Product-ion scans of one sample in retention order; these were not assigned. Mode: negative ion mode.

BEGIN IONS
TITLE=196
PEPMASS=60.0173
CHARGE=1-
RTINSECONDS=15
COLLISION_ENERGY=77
59.014 5
59.985 15
60.017 999
END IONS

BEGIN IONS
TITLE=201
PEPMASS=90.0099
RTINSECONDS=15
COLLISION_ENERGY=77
44.954 152
45.726 148
49.255 149
58.561 155
58.566 150
68.108 145
90.010 999
END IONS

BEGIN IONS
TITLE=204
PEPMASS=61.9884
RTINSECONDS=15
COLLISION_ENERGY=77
45.994 65
61.988 999
END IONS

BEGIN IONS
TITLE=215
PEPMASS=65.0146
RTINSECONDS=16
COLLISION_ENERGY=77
64.007 34
65.015 999
END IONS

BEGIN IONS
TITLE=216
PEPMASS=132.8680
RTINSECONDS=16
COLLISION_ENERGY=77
47.072 51
65.015 317
91.031 110
106.041 240
132.868 999
END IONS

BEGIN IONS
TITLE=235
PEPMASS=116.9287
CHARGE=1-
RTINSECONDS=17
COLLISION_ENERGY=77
48.022 19
90.010 92
99.926 364
116.929 999
END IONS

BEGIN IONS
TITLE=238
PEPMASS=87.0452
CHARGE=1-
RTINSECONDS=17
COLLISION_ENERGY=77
44.162 144
87.045 999
END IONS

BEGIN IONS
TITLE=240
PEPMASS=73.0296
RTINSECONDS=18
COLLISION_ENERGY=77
73.030 999
END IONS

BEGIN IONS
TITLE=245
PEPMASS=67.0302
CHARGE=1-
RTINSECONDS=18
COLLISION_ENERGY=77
40.019 259
67.030 999
END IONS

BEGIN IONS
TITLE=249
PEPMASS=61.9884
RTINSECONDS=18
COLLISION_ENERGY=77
45.994 63
61.988 999
END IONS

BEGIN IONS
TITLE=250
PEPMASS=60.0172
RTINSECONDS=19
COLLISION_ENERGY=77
59.985 16
60.017 999
END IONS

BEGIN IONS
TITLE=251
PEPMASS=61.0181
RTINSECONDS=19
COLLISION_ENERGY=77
60.993 12
61.018 999
END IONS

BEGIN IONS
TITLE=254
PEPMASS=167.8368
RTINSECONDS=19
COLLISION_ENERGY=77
69.533 59
76.322 65
94.420 84
129.034 73
132.868 999
134.122 57
135.542 70
END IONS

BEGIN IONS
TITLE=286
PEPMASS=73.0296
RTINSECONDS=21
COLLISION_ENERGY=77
73.030 999
END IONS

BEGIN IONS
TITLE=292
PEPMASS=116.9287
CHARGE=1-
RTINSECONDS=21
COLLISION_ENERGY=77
45.995 22
90.010 77
99.926 359
116.929 999
END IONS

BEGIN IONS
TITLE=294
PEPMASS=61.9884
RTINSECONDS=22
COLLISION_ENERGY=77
45.994 73
61.988 999
END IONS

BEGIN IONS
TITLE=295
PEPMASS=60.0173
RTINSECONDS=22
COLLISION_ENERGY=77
59.014 5
59.985 20
60.017 999
END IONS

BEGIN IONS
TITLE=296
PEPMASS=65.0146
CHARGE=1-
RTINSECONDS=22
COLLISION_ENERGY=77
64.007 29
65.015 999
END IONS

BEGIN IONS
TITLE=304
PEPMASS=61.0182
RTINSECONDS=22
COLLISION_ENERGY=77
60.993 15
61.018 999
END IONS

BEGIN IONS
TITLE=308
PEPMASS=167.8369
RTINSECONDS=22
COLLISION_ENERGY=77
40.035 54
84.042 41
132.868 999
167.837 142
END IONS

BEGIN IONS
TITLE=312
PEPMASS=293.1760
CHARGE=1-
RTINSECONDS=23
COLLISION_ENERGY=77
71.014 55
96.960 37
192.116 62
193.160 27
214.913 21
220.147 495
221.155 999
236.106 702
274.881 74
293.179 55
END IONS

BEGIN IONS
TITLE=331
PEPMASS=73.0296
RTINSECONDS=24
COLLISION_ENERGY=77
73.030 999
END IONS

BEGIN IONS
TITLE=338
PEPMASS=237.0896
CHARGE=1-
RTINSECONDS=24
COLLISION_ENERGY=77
76.970 69
83.910 59
99.926 221
116.929 999
130.945 60
190.075 63
202.098 58
END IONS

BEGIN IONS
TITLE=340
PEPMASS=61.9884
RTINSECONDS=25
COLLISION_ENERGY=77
45.994 51
61.988 999
END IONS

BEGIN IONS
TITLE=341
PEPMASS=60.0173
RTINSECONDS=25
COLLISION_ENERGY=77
59.014 5
59.985 20
60.017 999
END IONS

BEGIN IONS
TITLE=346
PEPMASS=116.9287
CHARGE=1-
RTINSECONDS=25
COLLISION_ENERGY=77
90.010 93
99.926 384
116.929 999
END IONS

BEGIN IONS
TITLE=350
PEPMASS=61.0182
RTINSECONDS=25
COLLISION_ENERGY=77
45.061 5
61.018 999
END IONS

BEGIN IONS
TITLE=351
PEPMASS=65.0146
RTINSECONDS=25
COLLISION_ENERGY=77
64.007 34
65.015 999
END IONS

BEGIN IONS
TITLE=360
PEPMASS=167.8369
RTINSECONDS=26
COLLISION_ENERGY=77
132.868 999
142.812 48
167.837 154
END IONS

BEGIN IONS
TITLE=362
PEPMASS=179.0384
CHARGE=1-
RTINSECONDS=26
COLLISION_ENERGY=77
54.054 931
54.435 999
74.737 926
END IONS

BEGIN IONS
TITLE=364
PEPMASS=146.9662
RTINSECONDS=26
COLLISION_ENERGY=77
41.015 63
61.988 999
105.046 55
120.057 64
END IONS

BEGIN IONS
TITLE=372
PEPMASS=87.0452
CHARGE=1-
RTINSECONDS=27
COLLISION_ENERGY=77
59.507 125
87.045 999
END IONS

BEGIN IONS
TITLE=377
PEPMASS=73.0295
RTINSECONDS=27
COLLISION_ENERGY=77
45.914 7
73.030 999
END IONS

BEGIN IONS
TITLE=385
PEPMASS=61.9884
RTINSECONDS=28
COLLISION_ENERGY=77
45.994 70
61.988 999
END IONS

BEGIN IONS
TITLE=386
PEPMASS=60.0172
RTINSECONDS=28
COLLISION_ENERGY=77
59.985 27
60.017 999
END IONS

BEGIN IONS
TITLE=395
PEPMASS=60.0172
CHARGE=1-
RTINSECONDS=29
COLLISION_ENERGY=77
44.301 726
47.055 999
END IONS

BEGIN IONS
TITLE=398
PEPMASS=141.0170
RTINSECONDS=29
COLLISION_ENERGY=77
47.155 23
59.014 999
END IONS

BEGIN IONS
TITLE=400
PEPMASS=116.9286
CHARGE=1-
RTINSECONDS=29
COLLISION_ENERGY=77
90.010 95
99.926 390
116.929 999
END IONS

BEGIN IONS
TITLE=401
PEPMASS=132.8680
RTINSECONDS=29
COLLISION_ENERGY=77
41.014 58
42.938 47
65.015 155
106.042 59
122.991 46
132.868 999
END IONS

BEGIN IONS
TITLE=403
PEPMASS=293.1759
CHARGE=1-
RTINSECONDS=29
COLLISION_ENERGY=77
71.014 79
96.960 36
192.116 59
193.160 30
220.147 462
221.155 999
236.105 686
274.883 52
293.178 56
END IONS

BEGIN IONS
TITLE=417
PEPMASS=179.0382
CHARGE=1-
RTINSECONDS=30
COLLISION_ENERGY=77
57.384 954
78.640 999
END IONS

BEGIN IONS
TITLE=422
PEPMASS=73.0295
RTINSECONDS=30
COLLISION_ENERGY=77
73.030 999
END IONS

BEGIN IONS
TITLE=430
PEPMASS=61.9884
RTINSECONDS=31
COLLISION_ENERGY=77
45.994 66
61.988 999
END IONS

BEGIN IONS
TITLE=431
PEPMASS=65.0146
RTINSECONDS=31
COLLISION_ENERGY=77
64.007 36
65.015 999
END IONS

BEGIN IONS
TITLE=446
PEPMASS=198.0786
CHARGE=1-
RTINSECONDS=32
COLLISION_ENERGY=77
92.019 396
100.911 442
130.040 455
171.068 999
179.986 699
198.080 501
END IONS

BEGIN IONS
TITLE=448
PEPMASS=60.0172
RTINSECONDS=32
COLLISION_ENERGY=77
59.014 5
59.985 19
60.017 999
END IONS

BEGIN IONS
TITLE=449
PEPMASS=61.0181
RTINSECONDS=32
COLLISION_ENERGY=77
60.993 10
61.018 999
END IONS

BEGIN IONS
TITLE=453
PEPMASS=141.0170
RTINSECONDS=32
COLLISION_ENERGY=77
59.014 999
85.245 26
91.229 20
91.493 20
94.889 22
END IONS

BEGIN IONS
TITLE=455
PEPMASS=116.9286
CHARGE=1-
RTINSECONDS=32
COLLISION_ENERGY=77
90.010 29
99.926 380
116.929 999
END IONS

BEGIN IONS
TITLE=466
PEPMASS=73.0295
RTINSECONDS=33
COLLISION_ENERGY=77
73.030 999
END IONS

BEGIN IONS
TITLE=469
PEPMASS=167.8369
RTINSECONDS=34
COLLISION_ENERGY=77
56.001 53
115.102 53
132.868 999
167.837 112
END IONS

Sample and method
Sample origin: Escherichia coli
Mass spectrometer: Thermo Orbitrap Exploris 240
Strain: clinical isolate
Material: bacterial cell pellet
Dose: 4x MIC
Time: 2 h
Sample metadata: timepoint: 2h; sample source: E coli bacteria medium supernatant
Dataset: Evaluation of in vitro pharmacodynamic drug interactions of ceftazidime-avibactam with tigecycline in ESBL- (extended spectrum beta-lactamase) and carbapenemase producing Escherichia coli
